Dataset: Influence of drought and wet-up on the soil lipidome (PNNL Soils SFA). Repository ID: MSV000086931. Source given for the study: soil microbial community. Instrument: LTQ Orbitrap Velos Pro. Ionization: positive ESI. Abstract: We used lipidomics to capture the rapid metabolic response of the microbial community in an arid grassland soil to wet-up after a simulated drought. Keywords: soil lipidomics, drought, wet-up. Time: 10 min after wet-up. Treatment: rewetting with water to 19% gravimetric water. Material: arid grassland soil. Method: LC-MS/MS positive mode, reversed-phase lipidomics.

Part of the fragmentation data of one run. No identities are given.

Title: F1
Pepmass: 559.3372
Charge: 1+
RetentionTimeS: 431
ions:
  - [274.325, 4.0]
  - [290.201, 4.3]
  - [373.282, 5.6]
  - [473.272, 5.1]
  - [475.273, 4.9]
  - [487.221, 4.3]
  - [491.290, 10.6]
  - [501.374, 7.6]
  - [502.361, 5.3]
  - [503.326, 8.0]
  - [513.459, 4.1]
  - [523.346, 12.8]
  - [527.330, 4.8]
  - [540.372, 22.7]
  - [541.349, 100.0]
  - [542.319, 8.4]
  - [550.198, 7.3]

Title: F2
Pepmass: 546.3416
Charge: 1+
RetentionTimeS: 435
ions:
  - [189.056, 4.1]
  - [335.206, 6.7]
  - [337.133, 4.7]
  - [353.154, 73.9]
  - [483.280, 70.7]
  - [500.108, 7.2]
  - [501.246, 100.0]
  - [528.429, 7.3]
  - [529.368, 13.1]

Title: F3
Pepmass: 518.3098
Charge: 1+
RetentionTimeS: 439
ions:
  - [290.244, 5.5]
  - [353.250, 9.5]
  - [462.250, 8.1]
  - [482.471, 4.3]
  - [483.414, 30.8]
  - [500.412, 57.2]
  - [501.285, 100.0]

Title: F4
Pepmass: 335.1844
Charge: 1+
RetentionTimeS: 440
ions:
  - [81.061, 6.0]
  - [99.056, 24.6]
  - [107.065, 4.0]
  - [109.124, 7.2]
  - [111.120, 30.0]
  - [123.017, 5.4]
  - [135.013, 6.9]
  - [147.010, 94.4]
  - [152.997, 86.6]
  - [165.066, 11.9]
  - [170.980, 100.0]
  - [279.174, 5.3]
  - [299.100, 8.1]
  - [317.115, 55.6]

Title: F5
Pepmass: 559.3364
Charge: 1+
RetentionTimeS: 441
ions:
  - [242.140, 9.7]
  - [272.258, 8.8]
  - [290.323, 6.1]
  - [354.989, 4.7]
  - [409.395, 4.5]
  - [457.383, 6.0]
  - [471.311, 5.7]
  - [473.324, 5.4]
  - [491.395, 11.4]
  - [501.561, 5.2]
  - [502.421, 6.1]
  - [503.316, 8.5]
  - [513.420, 4.2]
  - [523.318, 15.9]
  - [540.424, 18.6]
  - [541.384, 100.0]
  - [542.372, 11.6]

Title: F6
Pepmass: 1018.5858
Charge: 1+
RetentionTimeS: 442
ions:
  - [170.963, 100.0]
  - [196.970, 76.7]
  - [205.204, 89.9]
  - [306.765, 72.6]
  - [566.349, 77.7]
  - [578.597, 83.3]
  - [583.289, 92.6]
  - [711.160, 90.0]
  - [774.842, 83.4]
  - [827.185, 84.2]
  - [996.384, 98.3]

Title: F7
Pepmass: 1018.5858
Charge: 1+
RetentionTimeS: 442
ions:
  - [653.338, 4.4]
  - [658.471, 5.5]
  - [665.565, 4.9]
  - [698.622, 8.8]
  - [700.533, 8.4]
  - [701.389, 7.3]
  - [714.620, 9.4]
  - [724.628, 6.0]
  - [782.551, 4.8]
  - [822.559, 4.3]
  - [826.271, 7.4]
  - [846.649, 5.3]
  - [873.404, 7.5]
  - [888.626, 11.2]
  - [930.759, 7.1]
  - [934.856, 11.7]
  - [949.653, 18.8]
  - [950.602, 6.7]
  - [957.685, 7.6]
  - [960.972, 4.5]
  - [962.288, 4.4]
  - [969.860, 5.1]
  - [974.830, 8.4]
  - [975.634, 5.2]
  - [982.855, 5.6]
  - [990.691, 10.3]
  - [1000.760, 100.0]
  - [1005.536, 8.2]

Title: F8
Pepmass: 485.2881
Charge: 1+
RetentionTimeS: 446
ions:
  - [105.119, 6.6]
  - [123.015, 8.0]
  - [133.034, 100.0]
  - [139.073, 4.1]
  - [147.021, 15.7]
  - [150.999, 4.4]
  - [153.044, 7.3]
  - [169.021, 18.0]
  - [171.032, 5.0]
  - [187.011, 11.6]
  - [243.050, 4.5]
  - [279.104, 7.2]
  - [303.229, 6.2]
  - [315.143, 4.5]
  - [333.181, 19.1]
  - [335.149, 23.0]
  - [336.246, 5.1]
  - [351.146, 48.2]
  - [417.267, 8.6]
  - [427.316, 4.3]
  - [428.344, 4.3]
  - [429.296, 5.5]
  - [449.313, 8.5]
  - [466.443, 18.8]
  - [467.357, 78.1]

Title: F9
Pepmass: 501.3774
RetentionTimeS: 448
ions:
  - [353.235, 24.6]
  - [371.239, 5.4]
  - [409.312, 92.3]
  - [427.333, 48.7]
  - [483.321, 100.0]

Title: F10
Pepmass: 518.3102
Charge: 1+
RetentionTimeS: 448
ions:
  - [290.226, 4.7]
  - [353.199, 12.0]
  - [364.263, 6.5]
  - [415.319, 7.0]
  - [416.290, 6.2]
  - [433.234, 8.0]
  - [450.343, 6.7]
  - [458.354, 4.7]
  - [460.342, 4.4]
  - [462.329, 6.7]
  - [464.426, 4.9]
  - [482.374, 14.2]
  - [483.331, 22.9]
  - [499.600, 6.7]
  - [500.389, 80.0]
  - [501.327, 100.0]
  - [509.514, 5.2]

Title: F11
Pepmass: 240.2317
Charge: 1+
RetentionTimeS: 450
ions:
  - [86.105, 10.1]
  - [152.143, 5.7]
  - [156.020, 11.5]
  - [163.085, 8.0]
  - [180.170, 8.7]
  - [184.085, 14.7]
  - [196.091, 4.5]
  - [208.093, 10.8]
  - [212.153, 10.8]
  - [222.120, 31.6]
  - [223.163, 26.1]
  - [225.165, 6.3]
  - [231.172, 7.9]
  - [231.836, 11.7]
  - [233.041, 21.4]
  - [234.038, 42.3]
  - [235.026, 100.0]
  - [237.161, 24.9]

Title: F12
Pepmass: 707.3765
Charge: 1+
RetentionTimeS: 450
ions:
  - [345.203, 7.9]
  - [359.236, 4.6]
  - [413.284, 6.0]
  - [427.290, 6.2]
  - [463.378, 8.7]
  - [499.262, 5.4]
  - [567.329, 16.8]
  - [571.355, 13.4]
  - [576.525, 7.2]
  - [581.304, 22.2]
  - [583.345, 20.5]
  - [593.513, 7.7]
  - [594.487, 20.2]
  - [605.402, 9.9]
  - [619.370, 15.8]
  - [621.404, 9.2]
  - [623.470, 8.0]
  - [637.383, 10.0]
  - [638.631, 19.6]
  - [639.420, 81.4]
  - [649.315, 10.9]
  - [651.411, 25.4]
  - [671.572, 12.8]
  - [688.665, 30.8]
  - [689.511, 100.0]
  - [690.533, 9.3]

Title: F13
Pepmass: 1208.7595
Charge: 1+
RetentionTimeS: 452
ions:
  - [597.654, 5.3]
  - [629.734, 4.5]
  - [663.562, 43.9]
  - [679.492, 21.2]
  - [700.057, 6.5]
  - [711.712, 4.8]
  - [962.898, 4.6]
  - [992.671, 6.0]
  - [1003.831, 6.8]
  - [1021.687, 6.0]
  - [1063.710, 100.0]
  - [1071.025, 6.7]
  - [1077.895, 10.9]
  - [1079.802, 5.1]
  - [1095.817, 9.1]
  - [1106.714, 6.8]
  - [1114.626, 7.9]
  - [1131.808, 24.7]
  - [1136.822, 4.7]
  - [1139.802, 8.3]
  - [1140.682, 12.0]
  - [1148.784, 5.6]
  - [1164.971, 14.0]
  - [1172.980, 12.9]
  - [1177.002, 15.3]
  - [1190.763, 72.3]
  - [1191.809, 63.5]
  - [1192.555, 4.7]

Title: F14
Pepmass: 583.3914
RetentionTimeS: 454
ions:
  - [357.240, 7.1]
  - [375.334, 5.5]
  - [391.200, 8.3]
  - [429.306, 6.0]
  - [441.318, 9.9]
  - [443.295, 8.3]
  - [447.308, 14.1]
  - [459.311, 19.3]
  - [479.336, 5.2]
  - [481.359, 6.5]
  - [495.363, 4.4]
  - [497.359, 37.9]
  - [499.347, 5.6]
  - [513.457, 7.0]
  - [514.514, 18.7]
  - [515.345, 100.0]
  - [523.236, 5.6]
  - [527.315, 5.8]
  - [547.389, 11.2]
  - [564.629, 16.8]
  - [565.399, 66.2]

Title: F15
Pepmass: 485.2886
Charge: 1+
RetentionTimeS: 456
ions:
  - [133.009, 100.0]
  - [146.988, 11.4]
  - [150.974, 4.5]
  - [168.987, 17.1]
  - [186.998, 6.5]
  - [243.081, 4.0]
  - [279.061, 4.6]
  - [285.107, 4.2]
  - [303.082, 4.8]
  - [315.106, 4.5]
  - [333.126, 20.2]
  - [335.127, 13.4]
  - [351.107, 47.8]
  - [467.217, 10.6]

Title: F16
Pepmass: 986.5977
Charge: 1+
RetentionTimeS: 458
ions:
  - [361.138, 8.7]
  - [391.272, 4.8]
  - [485.343, 6.3]
  - [502.362, 11.1]
  - [561.606, 5.2]
  - [658.381, 6.2]
  - [676.450, 5.1]
  - [691.400, 10.6]
  - [744.384, 8.3]
  - [838.675, 7.8]
  - [873.385, 15.0]
  - [900.502, 10.4]
  - [901.338, 8.6]
  - [911.420, 4.9]
  - [917.297, 21.7]
  - [918.524, 21.4]
  - [919.542, 5.7]
  - [926.522, 12.2]
  - [928.584, 7.6]
  - [942.315, 9.4]
  - [943.282, 12.1]
  - [950.548, 20.9]
  - [951.625, 15.4]
  - [954.768, 9.2]
  - [958.628, 5.9]
  - [967.900, 15.8]
  - [968.739, 100.0]
  - [969.631, 53.6]

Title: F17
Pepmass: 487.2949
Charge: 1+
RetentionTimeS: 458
ions:
  - [133.034, 100.0]
  - [134.019, 63.9]
  - [135.114, 14.9]
  - [139.092, 6.5]
  - [147.032, 10.3]
  - [148.078, 5.9]
  - [153.026, 5.4]
  - [169.103, 14.2]
  - [170.008, 12.9]
  - [171.027, 5.9]
  - [187.021, 6.5]
  - [243.175, 4.8]
  - [245.117, 4.5]
  - [280.148, 4.6]
  - [286.140, 4.3]
  - [304.183, 4.9]
  - [333.165, 5.4]
  - [334.194, 13.5]
  - [335.201, 12.9]
  - [336.168, 8.1]
  - [337.164, 10.1]
  - [351.145, 13.5]
  - [352.177, 25.3]
  - [353.165, 31.1]
  - [468.354, 20.2]
  - [469.345, 33.5]

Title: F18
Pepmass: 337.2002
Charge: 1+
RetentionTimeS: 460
ions:
  - [99.113, 4.1]
  - [133.055, 96.3]
  - [149.052, 60.4]
  - [153.009, 12.2]
  - [171.011, 50.1]
  - [189.043, 100.0]
  - [217.034, 4.0]
  - [319.170, 20.0]

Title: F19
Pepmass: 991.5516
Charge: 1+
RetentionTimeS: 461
ions:
  - [361.958, 4.8]
  - [507.270, 100.0]
  - [828.259, 4.2]
  - [906.630, 4.1]
  - [955.963, 4.2]

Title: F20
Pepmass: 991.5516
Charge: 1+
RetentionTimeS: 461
ions:
  - [507.311, 100.0]
  - [973.825, 7.6]

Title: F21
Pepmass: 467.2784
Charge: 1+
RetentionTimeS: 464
ions:
  - [133.039, 100.0]
  - [147.004, 8.5]
  - [213.026, 6.8]
  - [230.993, 4.3]
  - [279.159, 5.2]
  - [303.115, 4.2]
  - [319.177, 18.0]
  - [333.113, 19.0]
  - [449.286, 20.3]

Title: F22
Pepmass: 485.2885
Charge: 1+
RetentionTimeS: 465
ions:
  - [133.054, 100.0]
  - [139.088, 5.1]
  - [147.027, 10.2]
  - [151.056, 4.7]
  - [169.040, 18.7]
  - [187.050, 7.3]
  - [243.107, 4.3]
  - [279.082, 6.2]
  - [303.141, 6.3]
  - [333.161, 21.2]
  - [335.163, 12.0]
  - [351.126, 49.4]
  - [467.390, 5.2]

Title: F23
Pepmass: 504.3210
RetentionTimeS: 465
ions:
  - [356.243, 13.0]
  - [430.268, 100.0]
  - [454.480, 7.6]
  - [486.342, 21.7]
  - [487.377, 51.0]

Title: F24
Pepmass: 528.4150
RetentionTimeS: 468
ions:
  - [139.018, 6.1]
  - [149.059, 4.6]
  - [150.142, 4.7]
  - [151.100, 5.0]
  - [152.144, 4.4]
  - [167.055, 4.1]
  - [168.116, 4.1]
  - [195.070, 62.4]
  - [196.063, 54.7]
  - [197.061, 22.0]
  - [281.132, 69.8]
  - [282.149, 100.0]
  - [283.124, 58.7]
  - [358.238, 6.9]
  - [359.305, 16.6]
  - [360.225, 9.8]
  - [479.526, 4.5]
  - [480.466, 9.8]
  - [509.436, 4.5]
  - [510.425, 15.4]
  - [511.421, 4.9]

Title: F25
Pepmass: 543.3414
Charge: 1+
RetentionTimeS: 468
ions:
  - [103.855, 5.4]
  - [107.899, 5.3]
  - [128.880, 5.4]
  - [170.864, 6.3]
  - [188.203, 5.9]
  - [223.096, 12.2]
  - [248.308, 6.1]
  - [282.271, 5.7]
  - [392.909, 5.3]
  - [454.146, 5.4]
  - [486.342, 100.0]
  - [487.345, 78.4]
  - [500.730, 6.6]

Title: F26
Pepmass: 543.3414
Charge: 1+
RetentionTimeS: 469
ions:
  - [441.384, 4.9]
  - [475.283, 4.1]
  - [485.440, 7.2]
  - [486.452, 100.0]
  - [487.387, 43.8]
  - [507.339, 5.7]
  - [524.784, 4.4]
  - [525.450, 31.7]

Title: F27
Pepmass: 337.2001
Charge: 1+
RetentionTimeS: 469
ions:
  - [133.018, 100.0]
  - [149.013, 44.8]
  - [153.017, 13.3]
  - [170.986, 45.6]
  - [189.010, 97.4]
  - [319.182, 19.2]

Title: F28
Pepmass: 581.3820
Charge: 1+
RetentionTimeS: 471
ions:
  - [217.022, 4.9]
  - [251.055, 5.9]
  - [373.220, 4.3]
  - [389.225, 6.6]
  - [441.287, 19.8]
  - [445.232, 10.2]
  - [457.244, 13.4]
  - [479.369, 8.1]
  - [495.378, 12.6]
  - [497.263, 5.5]
  - [509.390, 4.1]
  - [513.287, 100.0]
  - [525.236, 8.8]
  - [545.389, 5.7]
  - [562.580, 6.1]
  - [563.399, 39.6]

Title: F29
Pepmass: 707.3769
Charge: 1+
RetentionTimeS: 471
ions:
  - [345.175, 4.5]
  - [499.307, 12.0]
  - [513.225, 5.6]
  - [555.307, 6.2]
  - [567.281, 43.9]
  - [571.284, 16.9]
  - [581.254, 17.5]
  - [583.299, 31.8]
  - [593.518, 10.0]
  - [594.503, 11.1]
  - [605.367, 33.5]
  - [619.362, 13.0]
  - [621.340, 6.6]
  - [623.354, 11.6]
  - [637.289, 9.2]
  - [638.578, 14.9]
  - [639.341, 100.0]
  - [649.320, 5.0]
  - [651.318, 36.9]
  - [671.276, 6.0]
  - [688.531, 8.9]
  - [689.425, 60.4]

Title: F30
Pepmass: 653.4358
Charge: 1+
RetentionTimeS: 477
ions:
  - [199.044, 4.5]
  - [359.133, 4.5]
  - [379.303, 6.5]
  - [397.272, 33.9]
  - [427.310, 6.0]
  - [483.303, 5.2]
  - [506.446, 10.1]
  - [517.377, 6.6]
  - [527.373, 4.4]
  - [529.362, 4.5]
  - [539.316, 5.4]
  - [565.234, 5.1]
  - [567.374, 4.8]
  - [569.303, 6.8]
  - [577.509, 9.4]
  - [583.346, 5.4]
  - [584.403, 4.4]
  - [585.447, 33.0]
  - [593.384, 5.2]
  - [595.312, 83.7]
  - [597.331, 9.1]
  - [617.488, 10.9]
  - [621.572, 5.2]
  - [625.366, 13.8]
  - [635.326, 100.0]
  - [636.471, 7.1]
